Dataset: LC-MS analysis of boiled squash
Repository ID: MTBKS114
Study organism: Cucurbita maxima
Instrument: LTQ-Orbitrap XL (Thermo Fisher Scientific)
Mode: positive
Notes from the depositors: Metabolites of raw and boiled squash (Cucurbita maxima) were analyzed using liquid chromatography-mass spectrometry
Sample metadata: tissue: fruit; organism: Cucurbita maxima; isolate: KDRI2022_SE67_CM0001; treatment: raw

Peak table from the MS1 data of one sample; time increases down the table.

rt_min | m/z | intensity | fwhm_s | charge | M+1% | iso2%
17.13 | 708.264 | 7.8e4 | 7 | 1 | 32 | -
17.16 | 247.154 | 6.6e4 | 8 | - | - | -
17.19 | 573.265 | 2.4e5 | 8 | 1 | 22 | -
17.19 | 398.202 | 2.2e5 | 8 | 1 | 14 | -
17.19 | 342.176 | 1.0e5 | 8 | - | - | -
17.21 | 261.144 | 3.5e5 | 8 | 1 | 10 | -
17.21 | 585.265 | 2.2e5 | 8 | 1 | 28 | -
17.21 | 529.239 | 1.1e5 | 6 | 1 | 26 | -
17.21 | 222.116 | 8.4e4 | 8 | - | - | -
17.21 | 644.132 | 6.5e4 | 15 | - | - | -
17.24 | 643.932 | 8.9e4 | 15 | - | - | -
17.26 | 608.273 | 1.4e5 | 9 | - | - | -
17.26 | 607.286 | 1.1e5 | 7 | 1 | 26 | -
17.26 | 414.197 | 9.3e4 | 10 | - | - | -
17.26 | 1305.787 | 9.3e4 | 7 | 1 | 90 | 30
17.26 | 536.778 | 9.0e4 | 10 | 2 | 39 | -
17.26 | 159.092 | 8.8e4 | 7 | - | - | -
17.26 | 130.064 | 6.5e4 | 7 | - | - | -
17.29 | 206.095 | 4.1e5 | 10 | 1 | 14 | 6
17.29 | 379.160 | 2.4e5 | 9 | 1 | 16 | -
17.29 | 561.171 | 1.8e5 | 7 | 1 | 28 | -
17.29 | 436.181 | 1.5e5 | 9 | 1 | 22 | -
17.29 | 615.255 | 1.4e5 | 6 | - | - | -
17.29 | 419.152 | 1.2e5 | 7 | 1 | 17 | -
17.29 | 645.229 | 1.1e5 | 7 | 1 | 29 | -
17.29 | 397.170 | 9.5e4 | 9 | - | - | -
17.31 | 931.356 | 2.3e5 | 7 | 1 | 47 | -
17.31 | 607.265 | 9.5e4 | 207 | - | - | -
17.31 | 393.154 | 8.0e4 | 6 | - | - | -
17.33 | 538.231 | 3.5e5 | 6 | 1 | 26 | -
17.33 | 744.292 | 1.2e5 | 6 | - | - | -
17.33 | 727.266 | 1.2e5 | 7 | 1 | 35 | -
17.36 | 107.049 | 4.5e5 | 6 | - | - | -
17.36 | 445.207 | 3.5e5 | 8 | 1 | 21 | -
17.36 | 467.188 | 2.2e5 | 8 | 1 | 22 | -
17.36 | 247.133 | 9.9e4 | 8 | - | - | -
17.41 | 300.202 | 1.8e5 | 8 | 1 | 13 | -
17.41 | 328.233 | 1.5e5 | 8 | 1 | 13 | -
17.41 | 283.175 | 6.8e4 | 8 | - | - | -
17.44 | 448.217 | 5.3e5 | 8 | 1 | 21 | -
17.44 | 441.115 | 2.9e5 | 9 | 1 | 19 | 5
17.44 | 822.339 | 2.5e5 | 8 | 1 | 33 | -
17.44 | 213.091 | 2.4e5 | 6 | - | - | -
17.44 | 1011.491 | 2.0e5 | 9 | 2 | 103 | -
17.44 | 827.295 | 1.3e5 | 8 | 1 | 47 | -
17.44 | 429.139 | 1.1e5 | 6 | - | - | -
17.44 | 1011.434 | 9.9e4 | 9 | 1 | 54 | -
17.44 | 221.057 | 8.3e4 | 11 | 2 | 24 | -
17.46 | 135.102 | 1.6e5 | 10 | - | - | -
17.46 | 683.266 | 1.2e5 | 8 | 1 | 25 | -
17.46 | 464.212 | 7.5e4 | 8 | - | - | -
17.46 | 333.206 | 6.6e4 | 8 | - | - | -
17.49 | 406.171 | 4.5e5 | 10 | 1 | 18 | -
17.49 | 424.254 | 3.9e5 | 8 | 1 | 17 | -
17.49 | 281.113 | 2.7e5 | 11 | 1 | 14 | -
17.49 | 167.070 | 2.4e5 | 8 | - | - | -
17.49 | 329.123 | 1.2e5 | 8 | - | - | -
17.49 | 389.217 | 7.7e4 | 6 | - | - | -
17.49 | 227.164 | 7.7e4 | 8 | - | - | -
17.49 | 371.206 | 7.6e4 | 6 | - | - | -
17.49 | 429.209 | 7.2e4 | 8 | - | - | -
17.52 | 235.175 | 1.5e5 | 40 | - | - | -
17.55 | 241.143 | 3.8e5 | 8 | 1 | 11 | -
17.55 | 205.122 | 2.4e5 | 8 | 1 | 12 | -
17.55 | 215.139 | 1.5e5 | 8 | - | - | -
17.55 | 590.244 | 1.5e5 | 8 | 1 | 23 | -
17.55 | 378.042 | 9.4e4 | 14 | - | - | -
17.55 | 375.144 | 9.3e4 | 7 | - | - | -
17.55 | 279.134 | 8.3e4 | 8 | - | - | -
17.55 | 607.286 | 6.6e4 | 7 | - | - | -
17.57 | 425.178 | 3.1e5 | 10 | 1 | 19 | -
17.57 | 385.185 | 1.7e5 | 8 | 1 | 18 | -
17.57 | 193.122 | 1.7e5 | 7 | - | - | -
17.57 | 448.254 | 1.1e5 | 8 | - | - | -
17.60 | 538.231 | 1.6e5 | 7 | 1 | 23 | -
17.60 | 294.083 | 8.8e4 | 7 | - | - | -
17.63 | 490.210 | 2.0e5 | 9 | 1 | 20 | -
17.63 | 346.149 | 1.6e5 | 9 | - | - | -
17.63 | 306.137 | 9.8e4 | 7 | - | - | -
17.63 | 481.229 | 8.0e4 | 9 | - | - | -
17.66 | 504.226 | 2.7e5 | 9 | 1 | 27 | 5
17.66 | 234.097 | 8.0e4 | 9 | - | - | -
17.66 | 576.211 | 6.9e4 | 7 | - | - | -
17.69 | 186.076 | 1.7e5 | 11 | - | - | -
17.69 | 342.212 | 1.2e5 | 9 | - | - | -
17.69 | 158.081 | 1.2e5 | 11 | - | - | -
17.69 | 454.164 | 1.2e5 | 9 | 1 | 21 | -
17.69 | 314.181 | 8.7e4 | 7 | - | - | -
17.69 | 403.121 | 8.4e4 | 9 | - | - | -
17.72 | 163.075 | 5.1e5 | 7 | 1 | 10 | -
17.72 | 360.165 | 2.4e5 | 7 | 1 | 15 | -
17.72 | 131.049 | 2.2e5 | 7 | - | - | -
17.72 | 365.121 | 1.7e5 | 9 | - | - | -
17.78 | 163.096 | 3.6e5 | 5 | 1 | 14 | -
17.81 | 139.039 | 1.9e5 | 9 | - | - | -
17.81 | 403.157 | 1.4e5 | 16 | 1 | 16 | -
17.81 | 323.074 | 1.3e5 | 9 | 1 | 14 | -
17.81 | 794.327 | 1.2e5 | 9 | 1 | 38 | -
17.81 | 301.092 | 1.1e5 | 9 | - | - | -
17.81 | 222.076 | 8.8e4 | 9 | - | - | -
17.83 | 347.131 | 4.9e5 | 9 | 1 | 10 | -
17.83 | 318.118 | 3.5e5 | 9 | 1 | 12 | -
17.83 | 361.139 | 2.8e5 | 9 | 1 | 19 | -
17.83 | 175.148 | 2.4e5 | 9 | - | - | -
17.83 | 117.091 | 2.1e5 | 9 | - | - | -
17.83 | 370.207 | 1.6e5 | 7 | 1 | 18 | -
17.83 | 353.196 | 1.5e5 | 9 | - | - | -
17.83 | 406.243 | 1.3e5 | 9 | - | - | -
17.83 | 666.318 | 1.3e5 | 7 | - | - | -
17.83 | 649.291 | 1.2e5 | 7 | - | - | -
17.83 | 363.105 | 8.5e4 | 9 | - | - | -
17.83 | 426.233 | 8.3e4 | 16 | 1 | 19 | -
17.86 | 752.334 | 2.4e5 | 7 | 1 | 36 | -
17.86 | 351.166 | 1.6e5 | 9 | 1 | 17 | -
17.86 | 404.191 | 9.4e4 | 10 | 1 | 14 | -
17.86 | 728.276 | 6.8e4 | 7 | 1 | 35 | -
17.89 | 428.191 | 6.2e5 | 9 | 1 | 22 | -
17.89 | 357.133 | 6.1e5 | 9 | 1 | 20 | -
17.89 | 564.301 | 3.8e5 | 9 | 1 | 24 | -
17.89 | 349.201 | 3.0e5 | 9 | 1 | 18 | -
17.89 | 347.149 | 2.5e5 | 9 | 1 | 18 | -
17.89 | 1015.494 | 2.3e5 | 9 | 2 | 96 | -
17.89 | 369.154 | 2.2e5 | 10 | 1 | 16 | -
17.89 | 329.138 | 1.7e5 | 9 | 1 | 23 | -
17.89 | 385.222 | 1.3e5 | 7 | 1 | 17 | -
17.89 | 311.128 | 1.1e5 | 9 | - | - | -
17.89 | 416.170 | 9.8e4 | 9 | 1 | 23 | -
17.89 | 411.165 | 9.6e4 | 9 | - | - | -
17.89 | 795.380 | 7.8e4 | 7 | - | - | -
17.89 | 957.433 | 7.5e4 | 7 | - | - | -
17.89 | 433.147 | 7.4e4 | 9 | - | - | -
17.89 | 838.349 | 6.8e4 | 7 | - | - | -
17.92 | 808.360 | 1.3e5 | 10 | 1 | 39 | -
17.92 | 486.179 | 1.0e5 | 21 | 1 | 24 | -
17.92 | 457.112 | 8.4e4 | 9 | 1 | 19 | -
17.95 | 439.217 | 6.2e5 | 9 | 1 | 21 | -
17.95 | 295.102 | 1.9e5 | 14 | 1 | 11 | -
17.95 | 298.092 | 1.3e5 | 9 | - | - | -
17.95 | 456.244 | 1.2e5 | 9 | 1 | 21 | -
17.95 | 461.199 | 6.8e4 | 9 | - | - | -
17.98 | 234.134 | 2.0e5 | 9 | 1 | 11 | -
17.98 | 319.151 | 1.6e5 | 9 | - | - | -
17.98 | 610.234 | 7.8e4 | 7 | - | - | -
18.01 | 596.328 | 2.2e5 | 11 | 1 | 27 | -
18.01 | 504.226 | 1.4e5 | 9 | 1 | 22 | -
18.01 | 803.418 | 9.2e4 | 7 | 1 | 41 | -
18.01 | 672.286 | 7.7e4 | 7 | - | - | -
18.04 | 676.275 | 2.4e5 | 7 | 1 | 27 | -
18.04 | 400.217 | 1.1e5 | 7 | - | - | -
18.04 | 785.407 | 1.1e5 | 7 | 1 | 41 | -
18.07 | 474.218 | 1.4e5 | 7 | - | - | -
18.07 | 384.186 | 7.8e4 | 9 | - | - | -
18.10 | 171.149 | 6.4e5 | 68 | - | - | -
18.10 | 707.297 | 7.5e4 | 9 | - | - | -
18.13 | 365.196 | 6.2e5 | 9 | 1 | 18 | -
18.13 | 427.157 | 4.9e5 | 7 | 1 | 16 | -
18.13 | 319.190 | 1.3e5 | 9 | 1 | 17 | -
18.13 | 347.185 | 1.2e5 | 9 | - | - | -
18.13 | 359.134 | 1.0e5 | 7 | - | - | -
18.13 | 567.241 | 9.5e4 | 9 | 1 | 30 | -
18.13 | 197.081 | 7.7e4 | 11 | - | - | -
18.13 | 329.175 | 7.1e4 | 9 | - | - | -
18.13 | 219.101 | 6.7e4 | 7 | - | - | -
18.16 | 313.143 | 4.3e5 | 7 | 1 | 17 | -
18.16 | 295.129 | 3.9e5 | 9 | 1 | 11 | -
18.16 | 372.180 | 2.8e5 | 7 | 1 | 22 | -
18.16 | 174.149 | 2.7e5 | 9 | - | - | -
18.16 | 495.222 | 2.7e5 | 7 | 1 | 26 | -
18.16 | 331.154 | 2.6e5 | 7 | 1 | 17 | -
18.16 | 657.275 | 2.3e5 | 7 | 1 | 35 | -
18.16 | 383.206 | 2.1e5 | 14 | 1 | 21 | -
18.16 | 325.092 | 1.8e5 | 9 | 1 | 15 | -
18.16 | 379.138 | 1.2e5 | 9 | 1 | 18 | -
18.16 | 538.231 | 1.1e5 | 7 | - | - | -
18.16 | 679.257 | 1.0e5 | 9 | 1 | 31 | -
18.16 | 414.176 | 7.9e4 | 9 | - | - | -
18.19 | 399.165 | 4.0e5 | 9 | 1 | 19 | -
18.19 | 295.138 | 3.8e5 | 9 | 1 | 12 | -
18.19 | 370.171 | 2.7e5 | 10 | 1 | 12 | -
18.19 | 434.202 | 2.7e5 | 9 | 1 | 19 | -
18.19 | 317.120 | 2.7e5 | 10 | 1 | 14 | -
18.19 | 237.112 | 1.8e5 | 9 | 1 | 13 | -
18.19 | 291.156 | 1.8e5 | 9 | - | - | -
18.19 | 724.296 | 1.4e5 | 9 | 1 | 33 | -
18.19 | 375.126 | 1.1e5 | 9 | 1 | 21 | -
18.19 | 340.196 | 7.4e4 | 9 | - | - | -
18.19 | 506.223 | 6.8e4 | 10 | - | - | -
18.22 | 439.157 | 2.2e5 | 9 | 1 | 16 | -
18.22 | 315.195 | 1.6e5 | 9 | 1 | 19 | -
18.22 | 531.280 | 1.3e5 | 9 | - | - | -
18.24 | 225.148 | 2.7e5 | 10 | 1 | 11 | -
18.24 | 553.262 | 2.5e5 | 9 | 1 | 23 | -
18.24 | 235.184 | 1.8e5 | 18 | 1 | 13 | -
18.24 | 180.102 | 8.7e4 | 9 | - | - | -
18.24 | 1075.552 | 7.3e4 | 9 | 2 | 99 | -
18.24 | 305.211 | 6.9e4 | 9 | - | - | -
18.27 | 349.201 | 2.8e5 | 9 | 1 | 24 | -
18.30 | 564.301 | 2.7e5 | 9 | 1 | 28 | -
18.30 | 372.259 | 9.4e4 | 9 | - | - | -
18.33 | 344.228 | 2.6e5 | 9 | 1 | 16 | -
